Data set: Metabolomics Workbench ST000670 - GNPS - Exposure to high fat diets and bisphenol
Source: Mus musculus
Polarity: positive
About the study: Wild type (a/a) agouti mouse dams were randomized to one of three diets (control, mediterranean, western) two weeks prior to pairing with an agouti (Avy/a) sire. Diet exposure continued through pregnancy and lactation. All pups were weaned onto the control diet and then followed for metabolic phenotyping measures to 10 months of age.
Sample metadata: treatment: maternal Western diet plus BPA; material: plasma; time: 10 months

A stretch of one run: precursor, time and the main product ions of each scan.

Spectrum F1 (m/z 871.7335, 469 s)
184.0729 27
813.6802 100
840.6418 56
871.7324 16

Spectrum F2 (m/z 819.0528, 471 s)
184.0730 41
790.6266 100

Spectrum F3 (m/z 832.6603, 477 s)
184.0740 13
774.6362 1
816.6471 42
832.6624 100

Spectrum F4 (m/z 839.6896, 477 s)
184.0727 31
656.5652 6
773.5043 3
780.5591 10
816.6459 9
832.5798 12
832.6608 100

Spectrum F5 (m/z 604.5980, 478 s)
195.1224 5
252.2671 3
264.2675 37
282.2784 6
391.3463 2
480.5109 29
563.4351 3
574.5961 1
586.5905 8
586.6311 2
604.5974 100

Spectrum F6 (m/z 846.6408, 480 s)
184.0726 7
264.2685 6
282.2781 1
600.6064 1
612.6044 3
614.6232 1
630.6151 7
641.5863 1
663.5646 3
666.6362 1
684.6470 3
751.5804 1
759.5715 1
787.5588 18
788.6131 14
792.6689 11
810.5983 14
846.6326 100

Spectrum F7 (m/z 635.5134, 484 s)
59.0619 4
599.4479 6
617.1840 7
617.5103 100
617.5630 15
635.5151 11

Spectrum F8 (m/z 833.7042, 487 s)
184.0732 55
185.0763 7
650.5142 4
774.5043 4
802.6866 100

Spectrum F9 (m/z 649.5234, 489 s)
262.2534 31
263.2556 22
264.2693 7
265.2682 5
280.2655 6
281.2675 7
339.2899 8
585.5791 14
603.5334 44
603.5884 100
621.4153 7
621.5411 8
621.6077 11
631.6267 4
649.5283 17

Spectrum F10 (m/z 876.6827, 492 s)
184.0727 22
820.6614 4
850.6677 11
866.6599 100
876.6827 62

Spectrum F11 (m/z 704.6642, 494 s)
184.0724 3
335.2223 7
336.2184 4
337.2745 4
367.3206 7
369.3506 13
370.3553 11
589.5347 6
623.6146 3
629.5518 30
632.6209 4
647.5651 7
650.6376 13
664.4574 7
664.5857 24
668.5914 100
668.6422 22
704.6700 13

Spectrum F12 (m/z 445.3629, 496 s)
125.1325 10
137.0933 5
139.0766 19
143.0833 6
151.0769 9
163.0747 9
165.0528 12
165.0887 9
193.0830 10
203.1262 13
217.1229 14
293.1642 12
307.2993 49
419.2445 14
419.3195 53
428.3108 19
428.3796 53
445.3658 100

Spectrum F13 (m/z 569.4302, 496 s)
149.0598 4
420.3548 8
421.3583 16
476.4200 5
477.4199 24
533.4800 4
550.5083 27
550.6269 100
569.4330 32

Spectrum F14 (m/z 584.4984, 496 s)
199.1387 4
247.2426 4
369.3512 48
420.3563 8
421.3583 15
477.4206 30
513.3805 3
533.4864 4
550.5112 19
550.6299 100
569.3418 4
569.3701 6
569.4360 57
569.5675 6

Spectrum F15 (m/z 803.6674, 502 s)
184.0729 32
185.0765 2
413.2653 8
645.6172 5
786.6005 75
803.6738 100

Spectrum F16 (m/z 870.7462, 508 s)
184.0725 11
625.5129 7
749.5103 7
783.5682 4
794.6816 4
808.5814 100
812.6053 7
870.7451 32

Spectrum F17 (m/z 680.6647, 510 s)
59.0626 17
604.5980 3
607.3880 2
644.5925 68
662.6442 2
663.4502 9
680.6643 100

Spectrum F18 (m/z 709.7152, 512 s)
88.1127 24
264.2672 5
604.6030 10
622.6072 6
630.6105 4
670.6109 78
706.5725 9
706.6818 100
709.7144 49

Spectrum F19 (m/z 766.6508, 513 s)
161.1323 3
301.2166 3
319.2243 6
369.3519 100
467.3730 4
493.3913 5
687.5671 12
704.5958 5
722.6060 57
766.6453 36

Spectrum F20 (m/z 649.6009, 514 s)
264.2670 24
265.2708 15
282.2786 4
604.6008 9
613.6099 9
631.6199 100
645.5392 8
645.5967 33

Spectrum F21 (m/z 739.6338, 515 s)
59.0622 15
359.2195 3
727.5609 39
727.6500 1
735.5718 5
735.7379 4
739.6340 100

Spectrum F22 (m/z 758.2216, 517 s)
149.0439 1
184.0727 10
221.0831 1
225.0421 1
239.0956 2
281.0515 3
299.0619 12
341.0181 1
355.0698 5
359.0280 5
369.3509 3
415.0351 4
429.0889 8
503.1076 11
703.5637 12
750.5471 3
750.6368 16
758.2219 100

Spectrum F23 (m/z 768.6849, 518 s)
88.1123 4
184.0720 6
758.2174 14
758.5676 7
763.6270 100
768.6862 19

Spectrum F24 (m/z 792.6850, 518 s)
88.1128 14
184.0721 7
310.3085 4
369.3468 3
493.3860 4
579.5301 3
627.5302 4
651.5339 3
734.5652 3
758.2150 10
758.5666 5
763.5170 2
763.6331 62
768.5472 3
768.5901 15
768.6746 18
768.6981 7
792.6750 100

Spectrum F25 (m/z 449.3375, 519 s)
59.0622 78
301.1415 7
391.2854 5
413.2659 100
413.3029 6
449.3365 46

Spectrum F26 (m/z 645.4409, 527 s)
250.2519 4
252.2674 1
264.2682 15
282.2771 2
345.1612 1
588.6007 1
600.6047 4
618.6169 38
636.6245 6
645.4421 100

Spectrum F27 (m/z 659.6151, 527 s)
155.1428 1
355.2844 10
383.3156 12
411.3463 4
439.3797 10
467.4089 28
495.4407 17
523.4620 2
618.6243 4
636.6194 1
645.4416 39
645.5630 2
656.4662 2
656.5336 1
656.5811 31
659.6125 100

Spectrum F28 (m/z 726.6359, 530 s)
335.2191 8
357.2027 10
358.2062 6
369.3510 9
703.5609 100
726.6331 99

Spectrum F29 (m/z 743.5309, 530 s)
357.2022 8
358.2074 7
369.3495 4
702.5470 8
703.5607 5
726.5480 100
726.6345 53
727.5632 7
743.5347 83

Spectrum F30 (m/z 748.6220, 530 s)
184.0719 1
369.3516 15
702.5459 4
707.3630 3
726.5477 8
726.6379 4
727.5696 1
743.5372 28
748.6224 100

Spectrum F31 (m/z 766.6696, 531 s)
88.1132 20
184.0723 1
725.5497 1
748.6243 1
763.6248 15
766.6685 100

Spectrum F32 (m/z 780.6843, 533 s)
102.1276 5
357.2042 14
597.4820 6
721.4767 6
725.5464 100
725.6249 14
780.6837 25

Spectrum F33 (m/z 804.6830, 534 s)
102.1275 3
184.0727 14
413.2651 24
414.2688 22
597.4810 4
621.4824 16
721.4749 6
725.5414 9
745.4772 16
780.5494 45
780.6815 10
804.6807 100

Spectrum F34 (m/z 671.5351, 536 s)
252.2683 1
264.2677 16
282.2794 2
285.1825 2
303.1925 4
369.3492 1
602.6210 1
614.6238 3
632.6334 23
650.6434 4
671.5362 100

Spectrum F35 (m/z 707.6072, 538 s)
59.0618 12
294.2143 4
367.3387 19
368.3387 18
369.3474 4
385.3466 10
521.4540 4
577.5168 5
646.6446 5
646.6765 4
664.6583 48
665.4635 5
672.6237 93
682.4687 5
682.5959 21
682.6710 100
690.7092 6
707.6048 81

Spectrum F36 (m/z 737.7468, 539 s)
88.1128 31
264.2684 4
383.3668 3
384.3704 5
579.5357 2
632.6318 21
650.6411 7
708.6161 1
708.6962 43
720.5891 1
737.7484 100

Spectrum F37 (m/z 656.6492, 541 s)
252.2671 2
264.2671 16
282.2778 2
327.0547 2
383.3130 1
411.3447 1
439.3784 5
591.3730 1
602.6194 1
614.6219 4
632.5620 3
632.6312 42
656.6444 100

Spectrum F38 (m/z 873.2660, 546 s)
59.0628 3
184.0729 100
759.5672 5
782.5684 5
785.5884 11
786.5980 30
814.6384 4
830.5629 7
830.6949 10
846.5977 3
846.6947 58
873.2667 33

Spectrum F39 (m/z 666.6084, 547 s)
264.2685 17
265.2704 2
282.2804 3
292.2985 2
369.3501 6
628.6397 5
646.6479 29
647.4568 49
647.5391 2
648.6608 6
664.4617 2
664.5711 1
664.6584 7
666.6049 100

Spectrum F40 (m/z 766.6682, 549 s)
88.1128 14
579.5388 2
724.6217 3
737.6176 48
766.6703 100

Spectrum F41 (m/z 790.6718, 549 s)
88.1129 9
184.0728 73
185.0761 6
737.6107 12
766.5351 5
766.5886 16
766.6689 100
772.5445 3

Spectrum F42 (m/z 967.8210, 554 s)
184.0730 16
369.3512 4
683.5456 1
685.5637 2
695.5779 1
730.5919 2
880.7134 1
932.7747 1
967.8193 100

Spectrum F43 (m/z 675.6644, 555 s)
360.3512 59
638.5803 3
640.6260 100
641.6894 7
641.9120 4
642.0703 3
642.1102 3
642.2793 11
642.4767 7
642.6668 4
658.6392 6
675.6633 12

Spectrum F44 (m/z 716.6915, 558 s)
59.0626 20
343.2227 8
369.3480 5
711.5647 100
716.6881 38

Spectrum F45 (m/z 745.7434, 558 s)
88.0770 12
88.1132 69
343.2219 6
369.3522 6
711.5646 100
716.5964 3
716.6892 79
745.7332 71

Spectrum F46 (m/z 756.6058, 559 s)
184.0726 4
337.2394 3
355.2508 11
369.3524 3
373.2604 5
397.2919 1
696.5848 23
711.5643 6
714.5949 2
716.6924 5
745.6488 2
745.6998 2
745.7387 4
746.6097 1
747.6356 16
747.6783 1
747.7368 3
756.6057 100

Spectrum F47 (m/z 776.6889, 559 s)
88.1128 5
355.2495 17
369.3506 5
373.2621 8
640.6328 7
675.6601 3
696.5829 38
747.6386 7
756.6051 100
776.6857 18

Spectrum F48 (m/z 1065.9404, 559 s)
149.0230 13
279.1593 9
360.3527 5
391.2839 100
573.4858 20
575.5021 6
577.5172 15
599.5023 21
601.5184 10
640.6271 68
641.5844 6
675.6616 15
756.6039 5
837.7285 6
855.7410 69
890.7803 28
1048.8683 7
1065.9381 12

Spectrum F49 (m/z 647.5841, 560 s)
135.1180 4
147.1152 7
149.1334 4
161.1314 5
175.1481 4
243.2101 4
279.2314 34
317.2476 4
359.2972 11
367.3350 12
369.3508 100
371.2939 8
385.3076 5
439.3542 8
463.4264 5
479.3949 3
549.4651 4
645.4856 3

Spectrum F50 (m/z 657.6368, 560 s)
279.2305 6
359.3475 13
369.3511 17
639.6210 76
640.6298 7
647.4573 15
647.5742 100

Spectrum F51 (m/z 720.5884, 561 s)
317.2105 3
335.2213 5
360.3513 5
361.3549 9
362.3572 7
369.3514 83
383.3670 5
579.5327 6
642.6338 100
685.5522 3
703.5652 4
720.5923 46

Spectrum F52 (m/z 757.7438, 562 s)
100.1128 18
184.0728 23
335.2203 5
355.2512 11
356.2555 12
369.3522 100
370.3546 5
373.2659 9
374.2635 5
383.3653 8
579.5339 9
642.6353 11
685.5690 4
696.5911 5
697.5858 57
703.5717 6
720.5924 60
757.7438 86

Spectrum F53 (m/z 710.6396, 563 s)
341.2079 27
342.2117 20
367.3343 4
369.3511 46
647.5765 4
692.6387 5
708.2814 3
710.6410 100

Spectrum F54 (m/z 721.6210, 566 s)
59.0624 11
369.3505 14
383.3676 8
384.3694 10
580.5405 4
640.6260 11
663.4578 4
680.6174 99
686.5924 5
721.6199 100

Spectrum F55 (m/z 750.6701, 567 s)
88.1130 19
343.2223 1
469.3675 1
721.6185 2
725.5817 36
750.6734 100

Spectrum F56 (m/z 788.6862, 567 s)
102.1281 22
184.0729 43
185.0760 3
484.6582 1
491.4112 3
573.4872 2
599.5008 1
725.5857 3
750.5549 7
750.6735 35
786.1415 2
788.6807 100

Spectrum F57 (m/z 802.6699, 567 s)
184.0722 21
784.7431 3
788.6110 100
788.6803 40
802.6719 54

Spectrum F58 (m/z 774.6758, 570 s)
88.1130 16
184.0725 2
709.5487 1
745.6218 18
756.5507 2
774.6721 100

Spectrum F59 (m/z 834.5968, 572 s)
184.0725 15
625.5154 2
749.5023 3
775.5146 2
808.5790 57
834.5925 100

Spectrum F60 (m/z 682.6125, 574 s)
143.0170 9
273.2540 7
329.2133 24
367.3329 55
369.3516 25
370.3587 11
383.3326 11
385.3480 9
397.3786 7
478.3858 61
515.4081 75
532.3987 12
532.4406 27
647.5737 9
665.4481 11
665.5829 29
665.6296 7
682.6187 100

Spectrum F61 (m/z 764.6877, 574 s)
102.1287 17
329.2071 7
367.3358 29
369.3483 17
465.3912 6
467.4103 11
478.3835 14
491.4100 7
493.4198 9
515.4136 14
519.4387 7
547.4724 6
575.5013 8
579.5372 17
665.5775 11
682.6198 56
747.6570 7
764.6803 100

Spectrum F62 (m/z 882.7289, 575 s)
88.1128 4
184.0714 7
197.0812 14
597.4878 4
721.4715 16
745.6138 5
763.6093 5
764.6003 6
764.6684 8
764.7299 4
780.5488 55
780.6589 4
795.5775 11
795.6254 100
795.6923 8
882.7221 77

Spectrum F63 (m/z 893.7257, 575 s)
184.0712 2
576.5129 2
578.5291 2
604.5433 3
780.5529 4
795.6268 13
806.5697 6
846.6702 2
858.7306 2
858.7587 3
876.7280 3
876.7675 3
879.8850 2
882.5413 1
882.5721 2
882.6637 3
882.7209 18
893.7151 100

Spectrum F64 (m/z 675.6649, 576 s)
360.3503 20
391.2852 4
475.3011 3
492.3994 4
492.4157 4
616.1788 5
640.6273 100
675.6656 12

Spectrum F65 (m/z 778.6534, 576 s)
184.0734 22
491.3393 5
743.6221 17
758.5720 16
760.5834 100
761.6269 6
778.6591 19

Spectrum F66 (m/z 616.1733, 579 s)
383.3306 39
557.1638 15
616.1743 100

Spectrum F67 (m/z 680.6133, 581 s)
147.1157 2
277.2133 2
295.2256 4
367.3353 2
369.3508 45
385.3456 2
439.2047 2
495.2671 4
551.3265 5
607.3890 7
663.4499 25
663.5733 5
680.6184 100

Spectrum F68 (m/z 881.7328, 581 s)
59.0625 5
184.0713 3
369.3492 35
495.2639 4
551.3250 4
607.3942 6
663.4501 14
663.5710 6
680.4839 2
680.6176 75
680.7191 2
881.7279 100

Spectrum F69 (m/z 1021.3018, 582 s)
59.0619 6
184.0730 3
291.2307 6
299.0600 8
355.0677 6
359.0266 4
429.0850 12
503.1077 10
655.4899 11
963.7242 81
980.2759 100
980.7477 16
1003.8607 4
1021.2997 60

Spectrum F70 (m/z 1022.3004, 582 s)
59.0622 8
184.0725 10
584.5617 3
604.6109 1
655.4760 1
739.6031 1
741.6323 2
963.7285 19
980.2704 29
980.7578 3
1002.8665 7
1002.9031 1
1003.8664 12
1004.8858 4
1018.0240 1
1018.6140 2
1020.7632 1
1022.3004 100

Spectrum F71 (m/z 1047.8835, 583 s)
184.0723 12
767.6373 2
963.7166 1
980.2684 1
1003.8818 1
1021.3081 1
1021.7753 3
1021.8644 3
1022.2971 10
1022.5950 1
1022.7786 6
1022.8652 3
1029.8877 13
1044.5270 1
1047.8826 100

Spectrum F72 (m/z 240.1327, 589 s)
58.0697 5
85.0393 16
85.0472 15
89.0602 5
127.0855 100
149.0201 8
164.0816 6
198.0930 11
198.1109 16
198.9959 9
240.1331 85

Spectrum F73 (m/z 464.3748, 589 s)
74.0985 21
88.1190 4
149.0226 24
165.0883 5
167.0349 5
387.3286 4
391.2815 31
429.3721 100
436.3410 31

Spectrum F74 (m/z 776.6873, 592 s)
88.1125 35
369.3503 5
439.3778 13
467.4094 16
523.4705 5
551.5009 6
579.5334 17
706.6177 4
740.4507 3
740.6749 35
747.6386 100
776.6852 78
